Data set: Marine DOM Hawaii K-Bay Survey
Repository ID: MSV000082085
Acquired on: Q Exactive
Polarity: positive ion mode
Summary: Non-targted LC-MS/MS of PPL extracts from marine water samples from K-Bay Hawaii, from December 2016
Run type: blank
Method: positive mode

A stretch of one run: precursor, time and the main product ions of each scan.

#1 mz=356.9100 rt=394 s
90.977 (999), 91.925 (29), 220.934 (863), 284.886 (36), 288.922 (312), 347.852 (39)

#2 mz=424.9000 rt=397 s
85.938 (44), 90.977 (999), 157.153 (47), 220.935 (887), 288.921 (501), 414.437 (46)

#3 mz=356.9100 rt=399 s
86.967 (27), 90.977 (999), 91.980 (43), 220.935 (846), 221.937 (36), 288.922 (342)

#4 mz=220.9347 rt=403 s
84.960 (18), 90.977 (999), 91.054 (137), 96.863 (13), 112.141 (12), 119.049 (365), 135.044 (148), 137.830 (11), 156.974 (17), 157.854 (14), 163.039 (248), 163.075 (85), 174.985 (264), 178.123 (407), 198.001 (108)

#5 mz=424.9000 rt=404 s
80.948 (43), 89.975 (38), 90.977 (999), 220.934 (872), 288.922 (505)

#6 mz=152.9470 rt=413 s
81.989 (146), 88.870 (136), 89.013 (252), 98.008 (155), 98.018 (716), 101.901 (143), 107.001 (236), 112.967 (248), 126.066 (248), 127.050 (314), 130.017 (999), 130.982 (195), 148.028 (160)

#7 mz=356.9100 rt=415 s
90.977 (999), 91.980 (32), 149.058 (25), 220.935 (763), 288.921 (293)

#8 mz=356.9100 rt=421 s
90.977 (999), 104.003 (20), 220.935 (634), 273.158 (23), 288.922 (250)

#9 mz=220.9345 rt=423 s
84.960 (13), 87.044 (15), 90.977 (999), 91.054 (112), 112.013 (11), 118.042 (16), 119.049 (452), 121.063 (14), 135.044 (111), 156.973 (15), 163.039 (250), 163.075 (80), 174.985 (201), 178.123 (405), 198.001 (106)

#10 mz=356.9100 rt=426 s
90.977 (999), 220.935 (732), 288.922 (209), 294.039 (31), 351.061 (28)

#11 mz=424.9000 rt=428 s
90.977 (999), 106.483 (36), 122.331 (39), 220.935 (745), 288.921 (361)

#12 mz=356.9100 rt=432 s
90.977 (999), 211.104 (23), 220.935 (863), 221.938 (21), 267.766 (24), 288.921 (262)

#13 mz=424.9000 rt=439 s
81.873 (33), 85.890 (36), 90.977 (999), 220.935 (759), 288.922 (407)

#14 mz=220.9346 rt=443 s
87.044 (13), 90.977 (999), 91.054 (123), 107.050 (13), 119.049 (475), 135.044 (122), 136.047 (12), 161.096 (15), 163.039 (318), 163.075 (111), 174.985 (284), 178.123 (441), 198.001 (122), 205.164 (14)

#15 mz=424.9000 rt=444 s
90.977 (999), 220.935 (939), 288.921 (546), 302.089 (44)

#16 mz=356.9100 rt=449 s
90.977 (999), 135.003 (23), 220.935 (762), 221.937 (27), 283.887 (25), 288.921 (275), 289.926 (27)

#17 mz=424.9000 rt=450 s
90.977 (999), 149.964 (43), 220.935 (818), 288.922 (442)

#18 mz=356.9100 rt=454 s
90.977 (999), 127.926 (24), 220.935 (732), 288.921 (279)

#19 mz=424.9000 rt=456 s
90.977 (999), 133.543 (36), 163.219 (47), 220.935 (773), 288.922 (487)

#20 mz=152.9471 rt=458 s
89.002 (280), 89.013 (999), 98.007 (229), 98.018 (787), 100.015 (166), 102.022 (311), 107.001 (354), 107.086 (248), 111.080 (176), 112.087 (332), 112.967 (263), 126.066 (197), 127.050 (864), 130.017 (866), 130.981 (234), 136.087 (231), 148.028 (205)

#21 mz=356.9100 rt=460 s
90.977 (999), 220.935 (892), 221.939 (49), 288.922 (346), 306.684 (25), 325.367 (28), 338.903 (28)

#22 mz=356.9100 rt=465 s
90.977 (999), 220.935 (719), 285.093 (31), 288.922 (289)

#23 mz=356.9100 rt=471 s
90.977 (999), 91.980 (28), 138.922 (23), 220.935 (777), 288.922 (285), 317.102 (30)

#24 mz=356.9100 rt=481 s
90.977 (999), 109.021 (26), 220.935 (717), 288.922 (223)

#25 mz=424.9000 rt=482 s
90.977 (999), 116.115 (31), 153.196 (30), 158.964 (34), 220.935 (759), 288.923 (410)

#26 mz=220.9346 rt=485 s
82.901 (14), 87.044 (18), 90.977 (999), 91.054 (155), 91.980 (16), 111.874 (14), 119.049 (546), 121.064 (18), 134.012 (18), 135.044 (129), 145.064 (21), 163.039 (241), 163.076 (100), 174.985 (203), 178.123 (534), 188.039 (15), 198.001 (103)

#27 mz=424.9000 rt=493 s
90.977 (999), 188.098 (41), 219.186 (36), 220.935 (909), 281.920 (42), 288.921 (523), 330.676 (33), 353.673 (32), 359.718 (32)

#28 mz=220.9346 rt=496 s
84.960 (17), 87.045 (16), 90.977 (999), 91.054 (131), 91.980 (16), 108.944 (15), 113.060 (13), 119.049 (364), 119.085 (18), 135.044 (111), 136.867 (13), 145.065 (17), 156.974 (17), 163.039 (191), 163.076 (105), 174.985 (191), 178.123 (406), 198.001 (68), 208.037 (15)

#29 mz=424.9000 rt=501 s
75.998 (31), 90.977 (854), 162.830 (37), 220.935 (999), 221.939 (50), 234.152 (40), 288.921 (452), 399.670 (36)

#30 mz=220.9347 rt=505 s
90.977 (999), 91.054 (140), 101.897 (16), 118.041 (20), 119.049 (390), 135.044 (106), 163.039 (295), 163.075 (82), 174.985 (225), 178.123 (474), 179.989 (15), 198.001 (117)

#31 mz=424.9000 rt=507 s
82.115 (29), 90.977 (999), 114.945 (31), 220.935 (801), 288.922 (461), 294.187 (35)

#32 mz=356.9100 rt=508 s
90.977 (999), 95.085 (21), 182.948 (27), 201.073 (22), 220.935 (730), 221.939 (31), 246.785 (26), 288.921 (338), 320.008 (30)

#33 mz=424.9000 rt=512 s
90.977 (999), 220.935 (820), 288.921 (475), 308.078 (34)

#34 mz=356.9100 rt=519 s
77.970 (21), 90.977 (999), 220.935 (738), 229.097 (23), 288.923 (261), 339.228 (40)

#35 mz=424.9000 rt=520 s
90.977 (969), 179.934 (32), 181.140 (34), 220.935 (999), 221.939 (37), 288.921 (522), 289.926 (39)

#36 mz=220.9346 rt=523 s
87.044 (16), 90.977 (999), 91.054 (148), 118.041 (16), 119.049 (390), 135.044 (105), 145.066 (16), 162.040 (14), 163.039 (242), 163.075 (86), 174.985 (166), 178.123 (372), 198.001 (69)

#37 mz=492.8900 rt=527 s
90.977 (880), 174.891 (62), 207.146 (62), 220.935 (897), 288.922 (999), 291.949 (80), 393.293 (68)

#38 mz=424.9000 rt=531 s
76.919 (28), 90.977 (999), 109.143 (29), 220.935 (849), 221.938 (32), 288.922 (422), 293.785 (32), 310.313 (31), 328.146 (30), 402.496 (33)

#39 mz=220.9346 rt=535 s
90.977 (999), 91.054 (120), 118.041 (23), 119.049 (416), 135.044 (129), 159.038 (17), 163.039 (247), 163.075 (85), 172.816 (16), 174.002 (14), 174.985 (134), 178.123 (420), 197.851 (15), 198.001 (75)

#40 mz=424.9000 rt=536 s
80.948 (43), 90.977 (999), 124.937 (34), 220.935 (811), 221.939 (32), 288.921 (357), 352.130 (33)

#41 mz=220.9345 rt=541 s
84.960 (18), 90.977 (999), 91.054 (108), 118.041 (15), 119.049 (393), 119.146 (12), 135.007 (14), 135.044 (110), 163.039 (289), 163.075 (82), 174.985 (161), 178.123 (416), 198.000 (59)

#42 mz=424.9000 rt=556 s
90.977 (999), 220.935 (840), 285.189 (32), 288.921 (385)

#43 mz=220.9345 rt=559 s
90.977 (999), 91.054 (123), 119.049 (470), 135.044 (142), 163.039 (339), 163.076 (118), 174.985 (127), 178.123 (427), 198.002 (40)

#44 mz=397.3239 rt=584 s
84.030 (26), 138.138 (29), 379.314 (999), 380.317 (411), 397.324 (334)

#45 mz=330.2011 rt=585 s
83.061 (60), 90.977 (196), 124.087 (683), 148.087 (97), 165.114 (639), 166.098 (220), 166.117 (61), 171.014 (258), 176.990 (49), 205.820 (46), 207.124 (999), 208.127 (100), 220.936 (54), 224.887 (43), 239.114 (63), 266.988 (51), 292.280 (53)

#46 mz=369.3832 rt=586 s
80.948 (37), 90.977 (56), 91.927 (47), 107.967 (45), 124.087 (708), 130.903 (38), 204.908 (33), 286.837 (38), 324.291 (65), 324.326 (999), 325.330 (305), 364.853 (39), 369.384 (656)

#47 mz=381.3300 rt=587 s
87.044 (533), 129.048 (208), 145.043 (203), 180.875 (31), 250.751 (34), 344.261 (34), 364.321 (43), 381.330 (999)

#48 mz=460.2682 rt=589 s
107.085 (38), 119.086 (999), 120.088 (160), 129.055 (27), 135.081 (235), 147.065 (28), 204.037 (23)

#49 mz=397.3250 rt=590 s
135.883 (21), 145.042 (32), 379.314 (999), 380.318 (340), 397.324 (275)

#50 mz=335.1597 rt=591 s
90.977 (199), 108.082 (30), 146.991 (37), 158.964 (159), 213.113 (45), 226.953 (63), 232.987 (40), 335.161 (999)

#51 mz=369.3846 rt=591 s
80.948 (115), 82.075 (22), 124.087 (567), 221.799 (29), 235.990 (28), 265.165 (32), 279.185 (30), 324.326 (999), 325.329 (313), 369.385 (611)

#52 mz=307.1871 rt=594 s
90.977 (207), 124.087 (48), 220.906 (36), 237.939 (31), 307.187 (999)

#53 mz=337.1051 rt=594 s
89.060 (16), 146.063 (12), 184.889 (29), 219.792 (12), 296.151 (68), 299.061 (86), 337.105 (999)

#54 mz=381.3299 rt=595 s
87.044 (304), 129.048 (166), 131.027 (26), 145.043 (227), 184.889 (24), 347.291 (24), 363.316 (37), 365.299 (29), 381.330 (999)

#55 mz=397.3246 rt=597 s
119.058 (15), 145.042 (29), 284.920 (17), 357.149 (170), 379.314 (999), 380.316 (376), 397.325 (243)

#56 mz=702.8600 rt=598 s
90.977 (411), 158.964 (555), 209.080 (27), 226.952 (999), 294.939 (38), 362.927 (168), 443.775 (30), 488.388 (34), 667.979 (29)

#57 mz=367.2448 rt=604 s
75.088 (23), 90.976 (24), 184.891 (24), 367.246 (999)

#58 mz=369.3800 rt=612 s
80.948 (34), 85.101 (16), 89.884 (15), 90.977 (33), 92.923 (17), 97.865 (15), 103.037 (15), 107.967 (32), 124.087 (174), 130.832 (20), 168.900 (17), 184.889 (27), 324.326 (999), 325.329 (310), 329.210 (27), 369.384 (560)

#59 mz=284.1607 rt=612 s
80.948 (76), 85.101 (41), 86.105 (32), 90.977 (25), 107.967 (26), 184.889 (10), 242.284 (152), 243.135 (877), 243.287 (999), 244.139 (190), 244.291 (107)

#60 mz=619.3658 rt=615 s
231.126 (31), 287.356 (29), 573.361 (192), 574.361 (36), 619.366 (999)

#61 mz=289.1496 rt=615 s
83.086 (35), 90.977 (177), 109.101 (32), 124.087 (999), 125.071 (54), 125.091 (61), 166.098 (808), 167.100 (62), 184.890 (46)

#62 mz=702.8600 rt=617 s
90.977 (360), 101.011 (17), 106.940 (14), 158.964 (516), 159.967 (26), 184.072 (23), 226.952 (999), 227.955 (31), 294.938 (63), 362.927 (180), 363.929 (33), 430.915 (64), 524.338 (16), 673.297 (18)

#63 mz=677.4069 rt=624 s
77.099 (11), 85.077 (12), 90.976 (14), 116.053 (97), 145.054 (14), 172.115 (118), 184.888 (26), 200.952 (76), 204.088 (71), 336.926 (22), 344.365 (14), 573.359 (30), 631.404 (135), 632.405 (77), 677.409 (999)
